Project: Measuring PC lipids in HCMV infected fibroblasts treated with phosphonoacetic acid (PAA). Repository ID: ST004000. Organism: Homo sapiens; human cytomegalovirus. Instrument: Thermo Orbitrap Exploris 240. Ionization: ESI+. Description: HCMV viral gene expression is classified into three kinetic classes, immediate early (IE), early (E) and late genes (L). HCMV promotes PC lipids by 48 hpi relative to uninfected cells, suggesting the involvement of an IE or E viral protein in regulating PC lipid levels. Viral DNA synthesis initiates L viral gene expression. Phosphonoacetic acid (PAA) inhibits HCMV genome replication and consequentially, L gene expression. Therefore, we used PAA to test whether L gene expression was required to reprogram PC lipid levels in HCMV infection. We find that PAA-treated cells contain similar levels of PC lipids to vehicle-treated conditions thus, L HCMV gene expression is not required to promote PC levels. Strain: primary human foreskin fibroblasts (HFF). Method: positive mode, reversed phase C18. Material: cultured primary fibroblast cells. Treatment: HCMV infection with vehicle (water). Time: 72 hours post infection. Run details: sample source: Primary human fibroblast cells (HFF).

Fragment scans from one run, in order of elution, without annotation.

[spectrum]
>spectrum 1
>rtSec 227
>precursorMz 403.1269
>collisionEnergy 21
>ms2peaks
203.0855: 999
276.9861: 651
403.1261: 347
352.0629: 184
323.8121: 180
155.9681: 172
84.1175: 170
164.1480: 160
82.8999: 158
247.0284: 157
355.9138: 154

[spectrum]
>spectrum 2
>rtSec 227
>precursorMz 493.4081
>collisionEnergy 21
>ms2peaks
184.0730: 999
102.1278: 290
202.0665: 146
428.6799: 91
359.8058: 81
185.1454: 79
227.8728: 73
105.0240: 72

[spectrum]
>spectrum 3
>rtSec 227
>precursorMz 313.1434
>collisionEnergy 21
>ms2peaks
299.0611: 999
281.0499: 258
102.0182: 210
261.0078: 209
263.1237: 197

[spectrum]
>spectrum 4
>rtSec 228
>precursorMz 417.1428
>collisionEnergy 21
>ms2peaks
291.0013: 999
417.1420: 697
276.9871: 386
300.1016: 241
208.9248: 214
77.0980: 199
368.7508: 198
202.8407: 196
106.9153: 194
82.9452: 181
334.0976: 177

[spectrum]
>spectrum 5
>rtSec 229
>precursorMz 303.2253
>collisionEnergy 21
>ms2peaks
102.1279: 999
293.2789: 380
290.8537: 346
110.8845: 319
56.9827: 307

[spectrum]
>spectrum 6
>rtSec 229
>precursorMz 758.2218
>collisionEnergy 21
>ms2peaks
758.2214: 999
299.0619: 308
359.0288: 170
281.0511: 146
415.0359: 127
429.0896: 121
149.0450: 115
355.0704: 107
239.0949: 98
503.1071: 89
221.0847: 74
341.0173: 60
225.0429: 46
387.4150: 30
155.8547: 27
253.8859: 25
147.0653: 25
396.3594: 25

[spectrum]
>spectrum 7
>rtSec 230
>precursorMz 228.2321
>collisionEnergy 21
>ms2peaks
228.2322: 999
126.9303: 69
128.0994: 62
222.8770: 61
83.9601: 60

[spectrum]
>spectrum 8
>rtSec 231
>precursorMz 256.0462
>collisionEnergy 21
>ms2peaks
256.0459: 999
194.0098: 623

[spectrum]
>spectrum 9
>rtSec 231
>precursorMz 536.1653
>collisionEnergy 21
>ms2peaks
536.1660: 999
299.0621: 536
415.0371: 351
503.1096: 337
80.9480: 286
281.0514: 270
216.2718: 262

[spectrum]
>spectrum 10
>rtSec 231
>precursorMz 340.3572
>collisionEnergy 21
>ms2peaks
340.3579: 999
116.8671: 113
260.1202: 105
70.9306: 95

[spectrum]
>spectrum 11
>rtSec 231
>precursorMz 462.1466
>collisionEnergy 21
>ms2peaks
203.0849: 999
196.1969: 149
175.9852: 139
53.0804: 130

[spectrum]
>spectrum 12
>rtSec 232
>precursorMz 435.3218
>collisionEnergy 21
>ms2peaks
203.0859: 999
78.1053: 476
120.0755: 471
298.2390: 443

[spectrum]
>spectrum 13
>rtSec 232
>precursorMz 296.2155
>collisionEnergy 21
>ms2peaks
296.2156: 999
207.1853: 386
202.0774: 369
125.1074: 131
281.0513: 129
87.0274: 54
168.9937: 42

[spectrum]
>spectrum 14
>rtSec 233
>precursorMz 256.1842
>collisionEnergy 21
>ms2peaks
256.1841: 999
194.0091: 132

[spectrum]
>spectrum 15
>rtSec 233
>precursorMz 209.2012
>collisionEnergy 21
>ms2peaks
209.2012: 999
191.1794: 34
149.0230: 29
178.0884: 22
58.0249: 21
136.0824: 20
81.9719: 20
165.0849: 19

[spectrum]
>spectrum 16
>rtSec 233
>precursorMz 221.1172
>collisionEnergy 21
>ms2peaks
221.1171: 999
202.0779: 389
90.9768: 136
203.0850: 98
161.0962: 73
54.0287: 64

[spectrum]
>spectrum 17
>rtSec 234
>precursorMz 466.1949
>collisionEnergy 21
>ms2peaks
202.0775: 999
203.0822: 242
281.0765: 156
186.0317: 154
170.9279: 152
206.1982: 150
272.1241: 142

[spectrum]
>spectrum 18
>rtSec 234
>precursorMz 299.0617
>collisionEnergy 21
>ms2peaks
202.0776: 999
299.0620: 728
281.0512: 310
203.0840: 159
199.0448: 115

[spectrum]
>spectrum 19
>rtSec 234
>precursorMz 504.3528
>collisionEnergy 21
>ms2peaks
202.0779: 999
102.1277: 238
203.0826: 165
479.3987: 129
130.0136: 127
147.0241: 123

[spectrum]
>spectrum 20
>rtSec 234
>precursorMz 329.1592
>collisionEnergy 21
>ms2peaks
185.0806: 999
129.0187: 853
66.8933: 738
69.0737: 734
306.2679: 722
59.9064: 697
255.2785: 635

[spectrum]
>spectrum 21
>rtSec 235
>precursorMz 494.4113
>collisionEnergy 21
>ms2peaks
184.0731: 999
104.1069: 122
476.3137: 59
252.1436: 19
60.0807: 18
248.0781: 17
122.8994: 17
67.0066: 17
68.0833: 16
151.9615: 16
209.2425: 16
300.1609: 15
263.1620: 15
250.0336: 15
102.8722: 14

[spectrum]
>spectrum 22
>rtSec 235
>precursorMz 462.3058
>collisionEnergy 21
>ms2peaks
341.2368: 999
60.0809: 997
60.0048: 959
78.8695: 845
125.8304: 790
238.7332: 773

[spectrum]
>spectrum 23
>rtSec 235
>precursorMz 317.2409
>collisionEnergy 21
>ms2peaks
102.1279: 999
251.1414: 223

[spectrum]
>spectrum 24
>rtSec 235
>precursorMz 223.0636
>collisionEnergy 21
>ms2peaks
223.0634: 999
207.0323: 110
149.0230: 99
147.0117: 52

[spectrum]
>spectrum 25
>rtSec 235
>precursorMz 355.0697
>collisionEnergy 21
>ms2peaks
355.0701: 999
73.0468: 240
285.0102: 210
144.0657: 84
321.2555: 82
227.8627: 82
111.0760: 81

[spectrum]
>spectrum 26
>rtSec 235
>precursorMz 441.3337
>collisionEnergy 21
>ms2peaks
441.3329: 999
437.9174: 109
72.0996: 100
66.9186: 96
418.0056: 95
154.9281: 89
73.0030: 86
60.9972: 84

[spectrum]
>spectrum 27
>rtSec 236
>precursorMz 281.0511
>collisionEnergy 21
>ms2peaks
281.0510: 999
135.1564: 187
57.8899: 140

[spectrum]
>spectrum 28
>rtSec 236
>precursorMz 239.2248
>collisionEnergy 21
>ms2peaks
102.1277: 999
138.8705: 124
138.9708: 120
65.0666: 114
58.9310: 111
144.8630: 108
57.9963: 105

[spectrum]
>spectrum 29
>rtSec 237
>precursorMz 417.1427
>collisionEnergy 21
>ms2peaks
291.0020: 999
203.0851: 736
417.1422: 685
276.9860: 242
373.2351: 94
258.0880: 93
111.1432: 88
370.7306: 86
271.6965: 84
60.9680: 77

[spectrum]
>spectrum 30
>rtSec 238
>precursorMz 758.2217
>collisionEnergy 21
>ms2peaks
758.2214: 999
299.0615: 280
281.0508: 171
415.0370: 151
359.0286: 150
355.0705: 139
503.1073: 132
203.0854: 118
221.0844: 104
429.0891: 90
341.0185: 85
239.0949: 82
149.0449: 65
225.0424: 35
406.4877: 28
344.9763: 27
202.0676: 26
529.3981: 25

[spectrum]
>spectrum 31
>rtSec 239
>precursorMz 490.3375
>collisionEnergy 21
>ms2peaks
88.1122: 999
202.0898: 928
170.8606: 648
114.8816: 606

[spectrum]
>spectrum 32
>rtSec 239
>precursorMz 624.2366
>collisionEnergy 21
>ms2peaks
203.0861: 999
624.2364: 480
352.1348: 248
155.8450: 227
594.0692: 208
273.9398: 203
266.1573: 186

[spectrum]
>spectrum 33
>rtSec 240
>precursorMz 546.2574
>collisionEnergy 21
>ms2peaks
546.2559: 999
184.0736: 70
485.2059: 55
192.1465: 54
224.0121: 52
66.9510: 48
333.8185: 47
90.9205: 45

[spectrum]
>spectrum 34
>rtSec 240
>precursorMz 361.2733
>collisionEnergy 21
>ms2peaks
361.2735: 999
185.0807: 178
305.0183: 168
129.1058: 133
141.1642: 128
141.1036: 118

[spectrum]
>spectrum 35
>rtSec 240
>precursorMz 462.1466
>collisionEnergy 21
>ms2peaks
60.0808: 999
210.8669: 665
247.1719: 608
115.9443: 583
150.9177: 529
204.9926: 515
122.8532: 503

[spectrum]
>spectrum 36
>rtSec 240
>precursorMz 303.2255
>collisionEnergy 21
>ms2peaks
102.1278: 999
164.1292: 385
86.9987: 375
127.8670: 374

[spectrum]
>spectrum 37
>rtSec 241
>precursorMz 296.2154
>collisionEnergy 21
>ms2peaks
296.2157: 999
207.1855: 509
125.1073: 283
203.0855: 222
281.0511: 142
101.9215: 50
91.0091: 44
242.9620: 43
67.0481: 43
88.0541: 40

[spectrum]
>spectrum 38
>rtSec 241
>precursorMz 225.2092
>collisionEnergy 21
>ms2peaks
102.1277: 999
100.1120: 749
63.0588: 236

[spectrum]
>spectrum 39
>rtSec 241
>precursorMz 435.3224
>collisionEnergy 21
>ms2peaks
65.0527: 999
71.0751: 873
315.8977: 829
324.3022: 827
250.3148: 787

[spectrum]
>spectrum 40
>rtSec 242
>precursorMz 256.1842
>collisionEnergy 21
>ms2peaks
256.1842: 999
194.0093: 112
88.0758: 53

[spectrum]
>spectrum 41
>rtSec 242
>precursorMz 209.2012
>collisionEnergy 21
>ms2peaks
209.2012: 999
203.0855: 111
137.9528: 18
104.1013: 17
115.0971: 17
170.8596: 16
160.0267: 15

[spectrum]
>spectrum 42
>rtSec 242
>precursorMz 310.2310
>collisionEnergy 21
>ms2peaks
310.2316: 999
203.0855: 691
207.1857: 399
125.1075: 224
73.9764: 126
163.1177: 115
103.8585: 107
189.7911: 99

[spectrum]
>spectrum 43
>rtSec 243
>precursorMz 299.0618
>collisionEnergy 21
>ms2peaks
299.0621: 999
281.0512: 302
283.0489: 283
185.1336: 197

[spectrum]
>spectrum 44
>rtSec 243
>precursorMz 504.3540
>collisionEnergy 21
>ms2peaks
102.1277: 999
363.2789: 341
364.0176: 299
56.9345: 268
244.0489: 250
115.8806: 245
115.9121: 242

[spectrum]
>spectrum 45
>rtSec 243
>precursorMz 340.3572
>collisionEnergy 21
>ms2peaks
340.3575: 999
209.0717: 138
209.9344: 113
318.7224: 110

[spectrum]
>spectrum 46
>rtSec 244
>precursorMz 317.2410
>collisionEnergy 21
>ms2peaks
102.1278: 999
202.0899: 600
299.1626: 424
278.2357: 372
141.1828: 372

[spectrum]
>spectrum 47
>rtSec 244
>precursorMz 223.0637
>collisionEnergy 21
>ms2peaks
223.0637: 999
207.0322: 76
116.0763: 48
209.0108: 47
149.0232: 47
78.0631: 46

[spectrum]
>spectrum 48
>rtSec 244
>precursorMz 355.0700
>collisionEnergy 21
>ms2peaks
355.0697: 999
73.0468: 240
285.0094: 154
91.0574: 136
95.0060: 89
325.0213: 88
339.9888: 82
225.1168: 81
142.9079: 79
307.9664: 77

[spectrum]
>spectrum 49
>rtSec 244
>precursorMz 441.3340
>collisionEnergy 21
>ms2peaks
441.3334: 999
69.0109: 82
431.0973: 81
129.1201: 77
66.9524: 75
155.1416: 72
187.0351: 71
374.1049: 69
294.1682: 68
287.1738: 67
124.0487: 66

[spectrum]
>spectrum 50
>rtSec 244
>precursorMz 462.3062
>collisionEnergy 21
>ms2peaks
60.0808: 999
292.7220: 410
153.1699: 404
203.0562: 374
444.5013: 358
283.7651: 356
305.0898: 340

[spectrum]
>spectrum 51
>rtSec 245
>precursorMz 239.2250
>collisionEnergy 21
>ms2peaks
102.1277: 999
176.8692: 120
114.9443: 111

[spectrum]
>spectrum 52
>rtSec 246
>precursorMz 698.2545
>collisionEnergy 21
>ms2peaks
698.2570: 999
221.0847: 667
369.1212: 327
225.0433: 309
203.0849: 294
295.1037: 285
239.0944: 224
323.0930: 187
681.2292: 185
117.9806: 183
299.0623: 178
482.9804: 158

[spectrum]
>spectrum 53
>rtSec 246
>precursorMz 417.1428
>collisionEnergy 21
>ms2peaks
291.0018: 999
417.1435: 506
276.9865: 241
50.0525: 83
169.1638: 83

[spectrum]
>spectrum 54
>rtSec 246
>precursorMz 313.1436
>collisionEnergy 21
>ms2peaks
299.0620: 999
281.0515: 479
62.8873: 256
96.0861: 250
303.3270: 249
55.9216: 247
192.0851: 246
167.0135: 239
138.1793: 227

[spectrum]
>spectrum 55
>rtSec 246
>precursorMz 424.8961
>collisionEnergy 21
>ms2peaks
158.9643: 999
424.8960: 858
288.9225: 597
203.0850: 393
365.1929: 289
108.0127: 251
302.6976: 243
288.9438: 241
58.0451: 230

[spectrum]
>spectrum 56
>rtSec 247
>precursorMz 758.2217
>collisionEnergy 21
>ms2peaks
758.2212: 999
299.0616: 307
355.0685: 161
415.0365: 145
359.0291: 136
281.0510: 134
429.0887: 133
503.1072: 93
221.0844: 89
341.0179: 81
149.0448: 72
225.0425: 68
239.0946: 43
203.0859: 41
285.0097: 36
167.0550: 35
719.1245: 28
487.1100: 26

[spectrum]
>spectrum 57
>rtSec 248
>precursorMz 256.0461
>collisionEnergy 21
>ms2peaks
256.0459: 999
194.0093: 636

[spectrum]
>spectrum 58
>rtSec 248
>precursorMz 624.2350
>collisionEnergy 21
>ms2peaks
624.2363: 999
221.0846: 480
295.1029: 456
239.0959: 430
113.1294: 268
248.1065: 259
383.7901: 255

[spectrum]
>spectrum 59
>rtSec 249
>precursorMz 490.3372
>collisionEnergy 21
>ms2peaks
113.9134: 999
330.9027: 994
106.1129: 924
351.2633: 857
368.3135: 843

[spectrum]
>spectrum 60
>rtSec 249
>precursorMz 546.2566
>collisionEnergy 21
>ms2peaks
546.2556: 999
203.0853: 232
184.0734: 99
167.9798: 87
485.2039: 50
207.9979: 44
136.0898: 39
503.2157: 38
185.9909: 37
78.0604: 33
144.8557: 33
492.5331: 33
408.8600: 30
